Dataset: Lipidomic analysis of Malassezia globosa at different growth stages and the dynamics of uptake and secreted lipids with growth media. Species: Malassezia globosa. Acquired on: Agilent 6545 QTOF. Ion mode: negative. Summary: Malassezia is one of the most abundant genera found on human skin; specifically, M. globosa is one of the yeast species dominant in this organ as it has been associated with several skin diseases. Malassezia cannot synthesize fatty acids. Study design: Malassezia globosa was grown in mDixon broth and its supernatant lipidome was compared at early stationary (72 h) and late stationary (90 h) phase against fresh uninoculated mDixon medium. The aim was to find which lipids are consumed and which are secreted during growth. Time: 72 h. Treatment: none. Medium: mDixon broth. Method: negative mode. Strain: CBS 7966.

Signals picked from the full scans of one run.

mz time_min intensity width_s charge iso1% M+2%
1463.340 18.46 6.3e3 4 1 135 -
313.079 18.47 8.2e3 4 - - -
239.060 18.47 1.9e4 4 - - -
1467.340 18.47 4.5e3 4 1 67 29
1279.102 18.47 3.0e3 18 - - -
1422.347 18.47 2.7e3 4 1 104 77
1462.342 18.47 2.4e3 4 - - -
461.311 18.54 3.1e3 58 1 45 -
1280.101 18.56 2.4e3 18 1 78 -
1278.104 18.56 2.7e3 29 - - -
132.923 18.59 2.9e3 11 - - -
1157.170 18.70 5.8e3 6 1 107 -
1374.327 18.79 8.2e3 4 - - -
1375.325 18.79 2.4e4 4 1 114 107
1305.335 18.79 3.6e3 4 1 97 96
1345.275 18.87 3.0e3 4 1 104 84
1011.874 18.93 3.6e3 7 1 73 27
1217.136 19.04 1.3e4 6 1 113 -
1222.133 19.04 4.3e3 6 1 51 24
1248.220 19.22 2.5e3 8 1 112 81
313.079 19.23 9.0e3 4 1 33 17
149.009 19.23 3.4e3 5 1 14 -
1537.358 19.23 5.9e3 4 1 120 -
239.060 19.24 1.9e4 5 1 23 13
165.041 19.24 1.2e4 4 - - -
223.029 19.24 1.1e4 4 - - -
1100.202 19.26 2.6e3 10 - - -
1097.203 19.28 3.4e3 8 - - -
1099.202 19.30 3.5e3 10 - - -
1098.204 19.32 3.4e3 10 - - -
1286.309 19.39 2.5e3 5 - - -
1249.219 19.39 3.0e3 7 - - -
1158.171 19.40 2.2e4 7 1 107 73
1157.170 19.41 1.9e4 6 - - -
995.081 19.43 2.4e3 15 - - -
485.317 19.50 2.7e3 53 - - -
713.578 19.51 4.3e3 5 1 38 -
783.565 19.51 4.3e3 6 1 46 18
1277.103 19.56 2.4e3 17 - - -
1448.345 19.60 4.2e3 5 - - -
1477.356 19.60 2.3e3 4 1 104 -
1449.343 19.61 1.3e4 4 1 117 -
1453.340 19.61 7.7e3 4 1 57 32
1379.353 19.61 3.4e3 4 1 113 -
1280.102 19.64 2.5e3 27 - - -
1278.104 19.65 2.7e3 27 1 117 -
1419.294 19.71 3.3e3 4 1 108 99
187.003 19.71 2.5e3 8 - - -
223.029 19.91 7.6e3 5 - - -
1611.378 19.92 4.8e3 4 1 141 -
239.060 19.93 1.3e4 4 1 28 14
165.041 19.93 9.9e3 5 1 18 9
313.079 19.93 9.4e3 5 - - -
149.009 19.93 2.6e3 3 - - -
314.080 19.94 3.4e3 4 - - -
325.185 19.97 4.8e3 163 - - -
514.326 20.07 3.3e3 41 - - -
103.002 20.14 2.6e3 19 - - -
1359.327 20.18 2.6e3 5 1 91 84
1441.192 20.20 3.5e3 39 - - -
1440.193 20.25 2.9e3 38 - - -
1439.191 20.28 2.5e3 30 - - -
1522.363 20.34 4.3e3 5 - - -
1498.363 20.34 2.4e3 4 1 92 64
1217.136 20.35 2.5e3 13 - - -
1453.372 20.35 3.0e3 4 1 119 -
132.923 20.35 2.5e3 9 - - -
1523.361 20.36 1.2e4 5 1 132 -
461.311 20.38 3.4e3 34 - - -
489.314 20.45 3.9e3 48 - - -
1379.318 20.47 2.8e3 5 1 97 -
1218.137 20.50 2.7e3 8 1 110 -
165.041 20.57 1.2e4 5 1 16 8
313.079 20.57 8.6e3 5 1 32 16
1685.397 20.57 5.4e3 4 1 148 -
239.060 20.57 1.2e4 4 1 25 14
223.029 20.57 7.6e3 5 1 24 10
944.699 20.57 2.9e3 4 2 145 -
204.997 20.58 2.5e3 9 - - -
233.009 20.58 2.4e3 6 - - -
187.003 20.60 3.8e3 5 - - -
1529.392 21.01 2.9e3 4 - - -
1597.380 21.02 1.2e4 4 1 141 -
1596.382 21.02 4.1e3 5 - - -
1530.391 21.03 2.7e3 4 1 75 54
339.201 21.06 3.4e3 48 - - -
239.060 21.14 1.4e4 4 1 26 14
1759.417 21.14 4.0e3 4 1 148 -
1692.426 21.14 2.5e3 4 1 124 107
165.041 21.15 1.2e4 5 1 20 11
223.029 21.15 9.2e3 4 1 17 18
313.079 21.15 8.1e3 4 1 36 24
1454.339 21.16 3.9e3 5 1 112 89
297.048 21.16 2.8e3 6 - - -
489.314 21.16 3.6e3 37 - - -
1569.333 21.16 2.4e3 5 1 85 56
514.326 21.17 3.0e3 36 - - -
461.311 21.18 3.0e3 34 - - -
1439.192 21.35 3.6e3 6 - - -
1499.158 21.35 3.7e3 5 1 145 -
